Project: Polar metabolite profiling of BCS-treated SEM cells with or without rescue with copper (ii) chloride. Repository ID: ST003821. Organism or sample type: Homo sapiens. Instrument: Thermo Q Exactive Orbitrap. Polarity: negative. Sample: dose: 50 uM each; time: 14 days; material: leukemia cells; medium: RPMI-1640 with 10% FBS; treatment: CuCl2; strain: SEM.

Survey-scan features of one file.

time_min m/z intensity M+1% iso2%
11.57 303.036 2.8e5 16 -
11.57 334.047 2.8e5 - -
11.57 335.062 2.6e5 16 -
11.57 407.084 2.6e5 - -
11.57 343.031 2.4e5 9 -
11.57 183.030 1.9e5 - -
11.57 139.040 1.7e5 - -
11.57 311.041 1.1e5 - -
11.57 269.030 1.0e5 - -
11.59 116.983 1.1e5 - -
11.59 265.057 1.1e5 - -
11.64 276.932 1.1e5 - -
11.67 172.958 8.5e5 - -
11.67 154.947 3.7e5 - -
11.67 127.004 3.6e5 - -
11.67 177.020 2.7e5 - -
11.67 168.981 2.1e5 - -
11.67 170.994 1.9e5 - -
11.67 154.015 1.9e5 - -
11.67 351.057 1.4e5 - -
11.67 232.925 1.3e5 - -
11.67 213.004 1.2e5 - -
11.67 187.025 1.2e5 - -
11.67 173.958 1.1e5 - -
11.69 460.900 4.6e5 - -
11.69 345.047 1.9e5 - -
11.69 279.036 1.1e6 8 -
11.69 305.052 1.1e6 12 -
11.69 219.015 6.8e5 - -
11.69 256.236 5.9e5 - -
11.69 221.009 5.8e5 - -
11.69 313.004 4.8e5 9 -
11.69 317.052 3.1e5 - -
11.69 205.035 2.6e5 - -
11.69 258.921 2.2e5 - -
11.69 403.052 2.2e5 24 -
11.69 357.047 2.1e5 18 -
11.69 312.008 1.6e5 - -
11.69 336.046 1.3e5 - -
11.69 369.047 1.3e5 - -
11.69 477.068 1.2e5 32 -
11.69 339.036 1.2e5 - -
11.69 157.015 1.2e5 - -
11.69 143.035 1.1e5 - -
11.69 189.004 1.1e5 - -
11.72 262.953 2.7e5 - -
11.72 340.931 1.5e5 - -
11.72 114.020 1.1e5 - -
11.74 390.982 3.1e5 15 -
11.74 360.971 1.7e5 11 -
11.76 447.079 1.7e5 14 -
11.77 158.010 5.2e5 - -
11.77 267.036 2.1e5 - -
11.77 88.965 1.4e5 - -
11.77 133.087 1.3e5 - -
11.79 209.030 8.5e5 8 -
11.79 198.954 5.7e5 - -
11.79 252.982 2.5e5 9 -
11.79 371.539 2.0e5 - -
11.79 166.044 1.1e5 - -
11.81 365.931 3.7e5 - -
11.82 270.939 1.8e6 - -
11.82 290.947 1.3e6 11 9
11.82 263.022 4.3e5 - -
11.82 307.012 4.1e5 10 -
11.82 88.985 4.0e5 - -
11.82 89.010 3.4e5 - -
11.82 282.994 3.3e5 - -
11.82 744.087 3.1e5 - -
11.82 271.938 2.2e5 - -
11.82 349.904 2.1e5 - -
11.82 186.965 2.0e5 - -
11.82 114.984 1.3e5 - -
11.82 159.103 1.2e5 - -
11.82 233.011 1.2e5 - -
11.82 349.917 1.1e5 - -
11.82 126.944 1.1e5 - -
11.84 617.956 2.3e5 42 19
11.84 89.991 1.4e6 - -
11.84 132.995 8.5e5 - -
11.84 204.980 8.3e5 - -
11.84 90.992 5.7e5 - -
11.84 128.968 5.2e5 - -
11.84 192.962 3.4e5 - -
11.84 138.988 3.3e5 - -
11.84 306.926 3.3e5 16 -
11.84 282.957 3.0e5 - -
11.84 402.926 2.9e5 28 -
11.84 305.063 1.9e5 - -
11.84 131.999 1.8e5 - -
11.84 200.953 1.8e5 - -
11.84 203.984 1.7e5 - -
11.84 324.899 1.6e5 - -
11.84 149.954 1.5e5 - -
11.84 216.939 1.3e5 - -
11.84 74.991 1.3e5 - -
11.84 262.025 1.0e5 - -
11.84 128.981 1.0e5 - -
11.86 226.932 2.0e5 - -
11.86 418.903 1.6e5 11 11
11.86 300.076 1.5e5 - -
11.87 209.976 1.8e6 - -
11.87 200.965 1.6e6 6 -
11.87 110.970 8.5e5 - -
11.87 269.943 5.1e5 - -
11.87 88.985 5.0e5 - -
11.87 376.895 4.9e5 - -
11.87 312.943 4.9e5 20 -
11.87 88.991 4.3e5 - -
11.87 211.972 4.0e5 - -
11.87 202.942 3.6e5 - -
11.87 88.966 3.5e5 - -
11.87 221.938 2.9e5 - -
11.87 144.946 2.4e5 - -
11.87 314.946 2.0e5 - -
11.87 203.020 1.9e5 - -
11.87 120.977 1.6e5 - -
11.87 322.950 1.4e5 - -
11.87 312.930 1.3e5 - -
11.87 142.999 1.2e5 - -
11.87 244.972 1.1e5 - -
11.89 617.156 1.0e6 21 12
11.89 289.949 9.1e5 - -
11.89 368.924 1.4e5 - -
11.89 348.917 5.4e5 - -
11.89 611.148 3.2e5 23 12
11.89 212.969 2.4e5 - -
11.89 347.921 1.4e5 - -
11.89 272.936 1.3e5 - -
11.89 78.959 1.3e5 - -
11.89 321.902 1.1e5 - -
11.91 424.921 1.9e5 - -
11.91 639.137 1.6e5 22 24
11.91 673.077 1.1e5 21 -
11.92 366.928 1.4e6 19 -
11.92 588.076 2.8e5 23 -
11.92 237.004 2.4e5 - -
11.92 308.073 2.2e5 23 -
11.94 392.924 1.3e5 16 -
11.95 239.020 3.1e5 - -
11.95 166.975 2.9e5 - -
11.95 197.958 1.6e5 - -
11.95 88.966 1.5e5 - -
11.97 444.905 2.0e5 24 24
11.97 218.994 1.5e5 - -
11.97 452.083 1.3e5 - -
12.00 233.030 6.5e5 9 -
12.00 387.058 2.4e5 - -
12.00 150.963 1.3e5 - -
12.02 409.976 3.3e5 - -
12.02 208.938 2.4e5 - -
12.02 137.036 1.3e5 - -
12.05 118.942 6.1e5 - -
12.05 247.057 1.4e5 - -
12.07 138.971 1.1e6 - -
12.07 140.983 5.8e5 - -
12.07 216.910 5.5e5 - -
12.07 231.015 4.3e5 - -
12.07 205.036 3.9e5 - -
12.07 170.994 3.9e5 - -
12.07 99.009 3.6e5 - -
12.07 390.982 3.4e5 17 -
12.07 353.073 3.4e5 19 -
12.07 377.073 2.6e5 17 -
12.07 261.073 2.6e5 - -
12.07 217.036 2.1e5 - -
12.07 227.020 1.8e5 - -
12.07 168.964 1.7e5 - -
12.09 492.932 2.6e5 - -
12.09 373.042 1.6e5 15 -
12.09 252.915 1.3e5 - -
12.10 194.928 5.9e5 - -
12.10 174.938 1.6e5 - -
12.10 182.994 1.5e5 - -
12.10 98.956 1.3e5 - -
12.10 158.935 1.2e5 - -
12.12 261.025 4.3e5 - -
12.12 191.010 1.5e5 - -
12.14 602.909 1.9e5 - -
12.15 371.975 3.8e5 - -
12.15 505.932 3.7e5 - -
12.15 351.038 3.6e5 11 -
12.15 562.986 1.1e5 - -
12.17 372.971 1.4e6 15 6
12.17 442.018 2.8e5 12 -
12.17 267.015 2.4e5 23 -
12.17 251.962 7.3e5 21 -
12.17 402.995 3.8e5 - -
12.17 219.015 2.9e5 - -
12.17 215.020 2.2e5 - -
12.17 526.912 1.7e5 30 -
12.17 249.025 1.6e5 - -
12.17 450.948 1.5e5 - -
12.17 359.062 1.5e5 - -
12.17 252.960 1.2e5 - -
12.19 294.994 1.6e6 6 4
12.20 504.930 1.5e6 - -
12.20 129.019 1.4e6 - -
12.20 293.997 4.4e5 - -
12.20 177.004 3.9e5 - -
